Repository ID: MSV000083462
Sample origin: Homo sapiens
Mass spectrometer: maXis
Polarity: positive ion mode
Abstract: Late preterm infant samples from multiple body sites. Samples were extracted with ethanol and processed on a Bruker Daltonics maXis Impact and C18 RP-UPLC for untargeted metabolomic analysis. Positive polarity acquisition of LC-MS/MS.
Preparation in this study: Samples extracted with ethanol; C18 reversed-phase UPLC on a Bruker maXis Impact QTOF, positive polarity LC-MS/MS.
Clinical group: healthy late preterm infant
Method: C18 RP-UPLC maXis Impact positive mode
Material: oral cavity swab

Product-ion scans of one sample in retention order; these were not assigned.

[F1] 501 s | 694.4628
main peaks, over 20% at m/z 691.5103, 692.5131, 694.4617.
other peaks, up to 20% at m/z 89.0627, 125.0037, 133.0886, 144.0790, 166.0952, 177.1130, 188.1064, 333.2024, 337.1094, 419.2278, 533.3792, 581.2549, 637.3183, 663.3986, 692.4116.

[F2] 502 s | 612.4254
main peaks, over 20% at m/z 612.4273.
other peaks, up to 20% at m/z 117.0946, 125.0045, 180.9907, 209.0618, 233.1794, 265.1228, 283.2685, 315.1009, 317.1752, 337.1091, 447.2971, 608.8824, 609.3817, 609.8747, 609.9224, 610.3507, 610.4129.

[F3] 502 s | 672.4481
main peaks, over 20% at m/z 672.4490.
other peaks, up to 20% at m/z 89.0613, 125.0021, 133.0871, 144.0785, 166.0921, 177.1168, 221.1416, 283.2651, 365.1479, 367.1197, 499.2044, 533.3854, 621.4333, 669.4583, 669.9589, 670.4002, 670.8995.

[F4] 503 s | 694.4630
main peaks, over 20% at m/z 691.5117, 692.5118, 694.4619.
other peaks, up to 20% at m/z 85.1039, 89.0632, 133.0893, 144.0828, 177.1144, 233.0762, 337.1122, 365.1401, 377.2178, 577.3995, 603.4146, 621.4221, 639.3722, 663.4030, 691.4012.

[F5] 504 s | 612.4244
main peaks, over 20% at m/z 612.4261.
other peaks, up to 20% at m/z 89.0607, 133.0884, 157.1031, 313.2035, 315.1062, 331.2166, 337.1084, 445.3220, 446.3181, 551.3291, 561.2614, 575.3418, 608.8820, 609.3495, 609.3909, 609.8926, 610.3438.

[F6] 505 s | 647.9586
main peaks, over 20% at m/z 337.1105.
other peaks, up to 20% at m/z 338.1114.

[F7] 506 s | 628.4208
main peaks, over 20% at m/z 628.4203.
other peaks, up to 20% at m/z 85.1050, 89.0613, 133.0888, 177.1169, 221.1400, 323.0917, 401.2920, 411.1427, 427.3084, 445.3234, 455.1803, 489.3452, 533.3775, 578.4106, 597.3571, 621.4295, 626.4031.

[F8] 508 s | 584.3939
main peaks, over 20% at m/z 584.3938.
other peaks, up to 20% at m/z 85.1033, 89.0623, 125.0016, 133.0887, 144.0802, 177.1145, 267.1563, 323.0928, 367.1253, 377.2233, 401.2940, 411.1468, 445.3222, 489.3421, 499.1975, 533.3740, 581.3868.

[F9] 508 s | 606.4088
main peaks, over 20% at m/z 603.4554, 606.4067.
other peaks, up to 20% at m/z 125.0012, 133.0878, 169.0316, 177.1151, 337.1101, 365.1428, 366.1476, 401.2903, 411.1473, 445.3235, 471.3413, 489.3468, 533.3717, 575.3459, 577.4065, 604.4655.

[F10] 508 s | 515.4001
main peaks, over 20% at m/z 515.3997.
other peaks, up to 20% at m/z 133.0914, 512.3487, 513.3663.

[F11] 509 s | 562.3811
main peaks, over 20% at m/z 559.4249, 562.3798.
other peaks, up to 20% at m/z 89.0628, 125.0006, 133.0881, 144.0806, 169.0246, 177.1154, 207.1393, 323.0898, 337.1123, 367.1202, 401.2962, 411.1499, 445.3179, 515.3625, 533.3748, 560.4313.

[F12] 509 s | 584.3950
main peaks, over 20% at m/z 584.3934.
other peaks, up to 20% at m/z 85.1048, 89.0610, 125.0022, 133.0882, 169.0292, 177.1139, 323.0964, 337.1091, 367.1182, 401.2957, 455.1729, 489.3505, 499.2000, 533.3787, 559.3871, 577.3987, 582.3989.

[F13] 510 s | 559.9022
main peaks, over 20% at m/z 89.0600, 133.0878, 144.0785, 166.0913, 177.1143, 207.1378, 367.1166, 377.2174, 401.2949, 411.1440, 445.3208, 455.1797, 471.3405, 489.3484, 499.1968, 525.3007, 533.3758, 551.3072.

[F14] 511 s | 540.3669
main peaks, over 20% at m/z 540.3655.
other peaks, up to 20% at m/z 89.0629, 124.9981, 133.0883, 144.0783, 169.0273, 177.1158, 323.0935, 337.1132, 367.1201, 401.2923, 411.1443, 445.3116, 471.3378, 481.2687, 489.3477, 533.3814, 537.3638.

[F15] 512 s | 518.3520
main peaks, over 20% at m/z 518.3525.
other peaks, up to 20% at m/z 89.0609, 125.0007, 133.0887, 166.0942, 169.0281, 177.1173, 357.2664, 368.1188, 401.2957, 411.1450, 427.3082, 445.3171, 463.2524, 489.3446, 515.3985, 516.3724, 516.3936.

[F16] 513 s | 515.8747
main peaks, over 20% at m/z 89.0611, 133.0872, 144.0779, 149.0652, 309.2797, 333.1931, 337.1107, 513.3633, 514.3682.

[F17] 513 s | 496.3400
main peaks, over 20% at m/z 494.5724, 496.3386.
other peaks, up to 20% at m/z 89.0592, 125.0019, 133.0857, 481.2702, 493.3336.

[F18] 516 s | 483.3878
main peaks, over 20% at m/z 481.3624, 483.3873.
other peaks, up to 20% at m/z 125.0978.

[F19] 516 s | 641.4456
main peaks, over 20% at m/z 641.4469.
other peaks, up to 20% at m/z 117.0929, 141.1662, 297.2828, 303.1434, 325.2055, 326.2079, 331.2110, 337.1066, 338.1175, 389.2627, 447.2986, 505.3392, 563.3856, 621.4188, 638.3908, 639.3815, 639.4167.

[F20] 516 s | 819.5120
main peaks, over 20% at m/z 819.5105.
other peaks, up to 20% at m/z 89.0623, 125.0015, 133.0896, 141.1649, 184.0764, 337.1062, 365.1404, 459.2785, 816.5544, 817.4744, 817.5109, 817.5861.

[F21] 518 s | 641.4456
main peaks, over 20% at m/z 641.4459.
other peaks, up to 20% at m/z 89.0618, 117.0932, 131.9729, 175.1356, 283.2685, 311.3087, 313.2010, 325.2012, 326.2080, 331.2102, 337.1102, 338.1108, 563.4052, 637.9100, 638.3641, 638.3974, 639.4237.

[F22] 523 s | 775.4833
main peaks, over 20% at m/z 775.4847.
other peaks, up to 20% at m/z 117.0928, 133.0880, 141.1644, 261.1172, 337.1115, 365.1442, 773.5411.

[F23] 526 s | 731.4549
main peaks, over 20% at m/z 731.4537.
other peaks, up to 20% at m/z 85.1035, 133.0864, 141.1624, 184.0764, 185.1915, 337.1066, 365.1415, 459.2795, 728.5042, 729.5275.

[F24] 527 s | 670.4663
main peaks, over 20% at m/z 670.4669.
other peaks, up to 20% at m/z 117.0946, 175.1330, 215.1474, 233.1761, 325.2071, 331.2169, 337.1075, 365.1399, 389.2561, 447.2981, 505.3275, 563.3845, 667.4556, 667.5264, 668.4527, 668.5203.

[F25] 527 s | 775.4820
main peaks, over 20% at m/z 775.4822.
other peaks, up to 20% at m/z 141.1670, 177.1149, 337.1070, 365.1498, 773.3918, 773.5394.

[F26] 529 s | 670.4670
main peaks, over 20% at m/z 670.4673.
other peaks, up to 20% at m/z 117.0922, 157.1052, 175.1350, 233.1778, 313.1980, 325.2038, 337.1068, 365.1455, 389.2574, 407.2063, 447.2958, 505.3443, 563.3795, 621.4243, 667.4666, 667.5231, 668.5231.

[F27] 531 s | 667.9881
main peaks, over 20% at m/z 117.0925, 357.2684, 505.3418, 665.4474, 666.4478.
other peaks, up to 20% at m/z 157.1029, 175.1362, 233.1776, 278.9911, 313.2073, 313.2365, 337.1122, 358.2714, 365.1436, 389.2533, 437.2371, 447.3023, 563.3831.

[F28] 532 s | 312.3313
main peaks, over 20% at m/z 105.0354, 149.0617, 312.3311.
other peaks, up to 20% at m/z 88.0777, 310.3114.

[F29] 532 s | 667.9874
main peaks, over 20% at m/z 117.0923, 175.1342, 365.1422, 665.4453, 666.4506.
other peaks, up to 20% at m/z 115.0778, 157.1051, 157.1238, 278.9953, 313.2397, 325.2019, 337.1098, 357.2623, 401.2854, 437.2384, 447.2978, 505.3370, 665.3601.

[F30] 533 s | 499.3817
main peaks, over 20% at m/z 459.3271, 499.3831.
other peaks, up to 20% at m/z 460.3287, 497.3679.

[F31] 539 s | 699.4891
main peaks, over 20% at m/z 699.4874.
other peaks, up to 20% at m/z 117.0930, 157.1060, 175.1353, 184.0757, 186.1238, 233.1810, 244.1745, 313.1965, 337.1105, 371.2471, 389.2542, 447.2993, 505.3419, 621.4272, 677.4519, 679.4694, 696.4498.

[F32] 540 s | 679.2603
main peaks, over 20% at m/z 337.1085, 365.1399, 366.1442.
other peaks, up to 20% at m/z 117.0932, 338.1114, 367.1449.

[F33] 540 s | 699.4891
main peaks, over 20% at m/z 699.4880.
other peaks, up to 20% at m/z 99.0814, 115.0777, 117.0911, 157.1057, 175.1349, 184.0742, 233.1766, 331.2116, 337.1106, 389.2527, 447.2969, 505.3454, 506.3453, 563.3818, 621.4193, 680.4722, 696.9365.

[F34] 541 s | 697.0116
main peaks, over 20% at m/z 99.0812, 115.0778, 117.0923, 157.1227, 175.1336, 233.1785, 313.2029, 331.2138, 337.1092, 389.2568, 447.3046, 505.3407, 563.3778, 621.4183, 679.4632, 680.4517, 693.4573, 694.4617.

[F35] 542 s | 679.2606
main peaks, over 20% at m/z 337.1083, 365.1398, 366.1432.
other peaks, up to 20% at m/z 108.0861, 115.0769, 117.0919, 175.1354, 338.1111, 367.1444.

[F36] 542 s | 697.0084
main peaks, over 20% at m/z 115.0765, 117.0919, 157.1053, 157.1231, 175.1353, 186.1265, 233.1767, 331.2148, 337.1032, 371.2493, 389.2542, 447.2982, 505.3413, 506.3542, 563.3851, 621.4251, 693.4725, 694.4771.

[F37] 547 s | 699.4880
main peaks, over 20% at m/z 699.4885.
other peaks, up to 20% at m/z 117.0932, 175.1394, 184.0763, 337.1071, 447.2969, 563.3860.

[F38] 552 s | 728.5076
main peaks, over 20% at m/z 728.5077.
other peaks, up to 20% at m/z 117.0933, 157.1044, 175.1342, 233.1746, 337.1098, 389.2541, 447.2996, 505.3434, 563.3881, 621.4213, 679.4715, 724.9763, 725.5090, 725.8398, 726.1781, 726.5123, 726.8453.

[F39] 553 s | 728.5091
main peaks, over 20% at m/z 728.5073.
other peaks, up to 20% at m/z 117.0920, 175.1334, 186.1274, 233.1768, 337.1101, 389.2546, 447.2960, 505.3380, 563.3850, 621.4220, 679.4711, 724.9816, 725.5084, 725.8412, 726.1802, 726.5086, 726.8536.

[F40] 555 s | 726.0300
main peaks, over 20% at m/z 99.0821, 115.0773, 117.0924, 157.1051, 175.1346, 186.1280, 215.1493, 313.2034, 337.1088, 338.1123, 389.2547, 438.2915, 447.3000, 505.3430, 563.3823, 621.4272, 679.4695, 724.4849.

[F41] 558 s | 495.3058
main peaks, over 20% at m/z 495.3076.
other peaks, up to 20% at m/z 261.1143, 336.8040.

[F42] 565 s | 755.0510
main peaks, over 20% at m/z 99.0820, 117.0919, 157.1086, 175.1343, 186.1256, 215.1476, 233.1774, 313.1980, 331.2113, 389.2595, 390.2619, 447.2932, 505.3384, 563.3784, 621.4261, 679.4758, 737.5098.
other peaks, up to 20% at m/z 619.4067.

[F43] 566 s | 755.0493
main peaks, over 20% at m/z 99.0812, 115.0776, 117.0912, 157.1051, 157.1253, 175.1335, 186.1259, 233.1763, 331.2147, 337.1081, 389.2533, 447.2962, 505.3387, 563.3809, 621.4268, 679.4669, 737.5059.
other peaks, up to 20% at m/z 273.1870.

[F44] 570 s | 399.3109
main peaks, over 20% at m/z 399.3121.
other peaks, up to 20% at m/z 95.0896, 115.9630, 133.9749, 135.9709, 337.1062, 397.2959.

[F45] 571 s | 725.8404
main peaks, over 20% at m/z 725.8383.
other peaks, up to 20% at m/z 81.0328, 175.1386, 186.1235, 337.1031, 380.2530, 389.2533, 409.2659, 438.2905, 447.2954, 467.3125, 468.3135, 496.3353, 505.3375, 525.3599, 563.3830, 621.4208, 679.4681.

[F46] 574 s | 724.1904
main peaks, over 20% at m/z 117.0917, 175.1321, 244.1658, 337.1062, 380.2462, 409.2729, 438.2929, 438.7912, 447.2956, 448.2991, 467.3159, 496.8347, 505.3439, 554.3764, 563.3905, 621.4327, 679.4641, 722.4946.

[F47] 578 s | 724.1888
main peaks, over 20% at m/z 117.0915, 157.1235, 175.1364, 331.2147, 337.1079, 380.2485, 409.2715, 438.2871, 438.7922, 447.2944, 467.3152, 496.3437, 505.3401, 525.3530, 525.8636, 563.3859, 621.4222, 679.4681.

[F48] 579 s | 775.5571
main peaks, over 20% at m/z 99.0802, 115.0756, 117.0916, 157.1069, 157.1234, 175.1339, 186.1257, 215.1475, 233.1774, 313.2010, 331.2105, 389.2515, 447.2960, 505.3364, 563.3813, 621.4240, 679.4667, 737.5081.

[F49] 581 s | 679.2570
main peaks, over 20% at m/z 337.1071, 365.1385, 366.1416.
other peaks, up to 20% at m/z 338.1097, 367.1441.

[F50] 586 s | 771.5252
main peaks, over 20% at m/z 771.5292.
other peaks, up to 20% at m/z 87.0460, 115.0751, 117.0922, 337.1096, 338.1097, 389.2513, 503.3377, 505.3387, 621.4201, 748.5361.

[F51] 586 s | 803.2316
main peaks, over 20% at m/z 803.2324.
other peaks, up to 20% at m/z 99.0811, 115.0748, 117.0919, 157.1198, 175.1347, 186.1250, 380.2513, 389.2512, 409.2727, 447.2972, 496.3358, 505.3419, 554.3781, 554.8824, 563.3847, 621.4255, 679.4677.

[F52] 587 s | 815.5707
main peaks, over 20% at m/z 815.5694.
other peaks, up to 20% at m/z 99.0805, 117.0911, 157.1078, 175.1325, 186.1249, 233.1754, 337.1068, 365.1430, 389.2531, 447.2947, 505.3405, 563.3848, 621.4231, 679.4705, 737.5062, 738.5144, 795.5559.

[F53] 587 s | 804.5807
main peaks, over 20% at m/z 117.0913, 175.1330, 447.2938, 505.3391, 679.4653, 802.8974.
other peaks, up to 20% at m/z 99.0819, 115.0762, 157.1232, 233.1762, 389.2582, 438.2921, 496.3362, 563.3815, 621.4256, 737.5054, 795.5496, 796.5588.

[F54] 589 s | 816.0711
main peaks, over 20% at m/z 816.0704.
other peaks, up to 20% at m/z 117.0920, 157.1030, 175.1342, 186.1248, 233.1775, 337.1057, 389.2547, 447.2966, 505.3387, 563.3808, 564.3873, 621.4264, 679.4644, 737.5085, 738.5114, 795.5498, 814.5623.

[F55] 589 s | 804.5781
main peaks, over 20% at m/z 115.0756, 117.0921, 157.1052, 175.1345, 233.1753, 389.2527, 447.2944, 505.3401, 563.3834, 621.4212, 679.4630, 737.5052, 795.5500, 802.8979.
other peaks, up to 20% at m/z 186.1253, 331.2105, 622.4314, 680.4688.

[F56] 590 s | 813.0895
main peaks, over 20% at m/z 117.0923, 157.1041, 157.1229, 175.1333, 186.1259, 233.1765, 244.1667, 337.1058, 389.2533, 447.2963, 505.3374, 563.3795, 564.3826, 621.4258, 622.4271, 679.4637, 737.5081, 738.5140.

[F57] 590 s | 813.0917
main peaks, over 20% at m/z 99.0815, 115.0758, 117.0927, 157.1044, 157.1216, 175.1343, 186.1251, 233.1774, 337.1060, 389.2521, 447.2973, 505.3385, 506.3401, 563.3784, 621.4261, 679.4631, 737.5067, 795.5528.

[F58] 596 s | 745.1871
main peaks, over 20% at m/z 745.1831.
other peaks, up to 20% at m/z 117.0923, 215.1448, 337.1107, 389.2543, 409.7750, 438.2911, 447.3049, 458.3047, 467.3074, 496.3218, 505.3416, 525.8531, 554.3747, 563.3834, 737.5076.

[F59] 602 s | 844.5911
main peaks, over 20% at m/z 844.5899.
other peaks, up to 20% at m/z 87.0456, 117.0910, 157.1051, 175.1354, 186.1227, 215.1455, 233.1777, 337.1076, 389.2446, 447.2959, 505.3363, 563.3816, 564.3844, 621.4232, 679.4666, 737.5106, 795.5385.

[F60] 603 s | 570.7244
main peaks, over 20% at m/z 570.7231.
other peaks, up to 20% at m/z 175.0701, 203.0980, 204.0941, 232.1158, 249.0407, 249.0670, 261.1371, 305.0863, 337.1140, 365.1531, 389.2573, 447.2925, 539.2792, 563.3829.

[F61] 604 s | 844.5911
main peaks, over 20% at m/z 844.5907.
other peaks, up to 20% at m/z 117.0909, 157.1061, 157.1228, 175.1314, 186.1271, 233.1780, 337.1043, 389.2542, 447.2974, 505.3368, 563.3817, 564.3765, 621.4230, 679.4673, 737.5130, 738.5167, 795.5494.

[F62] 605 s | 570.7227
main peaks, over 20% at m/z 570.7247.
other peaks, up to 20% at m/z 99.0820, 155.0770, 174.0722, 191.0242, 203.0934, 209.0327, 232.1115, 247.0499, 249.0632, 251.0581, 261.1100, 305.0919, 307.1076, 337.1092, 447.2928, 505.3376, 563.3824.

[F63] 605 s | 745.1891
main peaks, over 20% at m/z 745.1867.
other peaks, up to 20% at m/z 117.0915, 215.1464, 337.1072, 351.2264, 389.2525, 409.2709, 438.2918, 447.2990, 467.3241, 467.8210, 496.3333, 505.3416, 525.8555, 563.3854, 621.4222, 679.4725, 737.4989.

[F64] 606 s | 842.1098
main peaks, over 20% at m/z 99.0803, 115.0748, 117.0906, 157.1067, 175.1336, 186.1263, 233.1801, 273.1868, 337.1058, 389.2531, 447.2988, 505.3368, 563.3761, 621.4263, 622.4352, 679.4733, 737.5085, 795.5482.

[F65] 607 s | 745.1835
main peaks, over 20% at m/z 745.1863.
other peaks, up to 20% at m/z 117.0901, 175.1328, 337.1037, 380.7547, 389.2538, 409.2680, 409.7709, 438.2921, 447.2968, 467.3107, 467.8177, 496.3317, 496.8357, 505.3394, 525.3589, 679.4662, 737.5054.

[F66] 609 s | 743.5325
main peaks, over 20% at m/z 117.0922, 157.1239, 175.1329, 215.1469, 337.1071, 380.2493, 409.2707, 438.2909, 438.7937, 447.2981, 467.3093, 496.3363, 505.3394, 525.3525, 563.3832, 621.4162, 679.4609, 737.5052.

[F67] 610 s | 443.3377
main peaks, over 20% at m/z 443.3380.
other peaks, up to 20% at m/z 259.0305, 315.0966, 389.1727.

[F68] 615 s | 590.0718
main peaks, over 20% at m/z 590.0707.
other peaks, up to 20% at m/z 87.0480, 117.0915, 174.0727, 203.0964, 204.0930, 232.1164, 233.1112, 249.0620, 261.1377, 291.1604, 307.1043, 331.2132, 337.1050, 365.1470, 389.2528, 447.3004, 505.3381.

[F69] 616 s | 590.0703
main peaks, over 20% at m/z 590.0705.
other peaks, up to 20% at m/z 117.0928, 174.0750, 203.0928, 204.0913, 232.1160, 247.0464, 249.0664, 261.1346, 307.1061, 313.1997, 365.1461, 389.2548, 423.1991, 447.2999, 448.2955, 505.3386, 563.3777.

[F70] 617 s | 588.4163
main peaks, over 20% at m/z 155.0798, 174.0747, 175.0726, 203.0946, 232.1132, 249.0679, 261.1367, 290.1574, 331.2089, 337.1031, 365.1252, 389.2551, 438.2924, 447.2961, 505.3343, 539.2817, 558.0126, 563.3765.

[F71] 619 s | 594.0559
main peaks, over 20% at m/z 590.4015, 590.7422, 591.0733.
other peaks, up to 20% at m/z 174.0732, 209.0377, 232.1140, 247.0508, 249.0652, 251.0609, 261.1375, 290.1566, 309.1007, 365.1420, 505.3376, 563.3837, 590.0663, 590.6880, 591.3953.

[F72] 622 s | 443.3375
main peaks, over 20% at m/z 443.3373.
other peaks, up to 20% at m/z 105.0331, 115.9633, 179.0678, 259.0367, 315.0915, 343.1609, 389.1718, 441.3231.

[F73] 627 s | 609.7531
main peaks, over 20% at m/z 609.7531.
other peaks, up to 20% at m/z 117.0918, 157.1039, 174.0735, 175.1334, 203.0926, 232.1167, 233.1148, 249.0648, 331.2068, 389.2513, 409.2644, 438.7912, 447.2925, 467.3095, 505.3349, 561.3608, 563.3788.

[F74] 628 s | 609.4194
main peaks, over 20% at m/z 609.4182.
other peaks, up to 20% at m/z 99.0798, 115.0753, 117.0926, 155.0761, 203.0935, 209.0323, 232.1140, 233.1133, 365.1437, 389.2527, 429.2856, 438.2964, 447.2946, 448.2929, 505.3334, 525.3498, 563.3784.
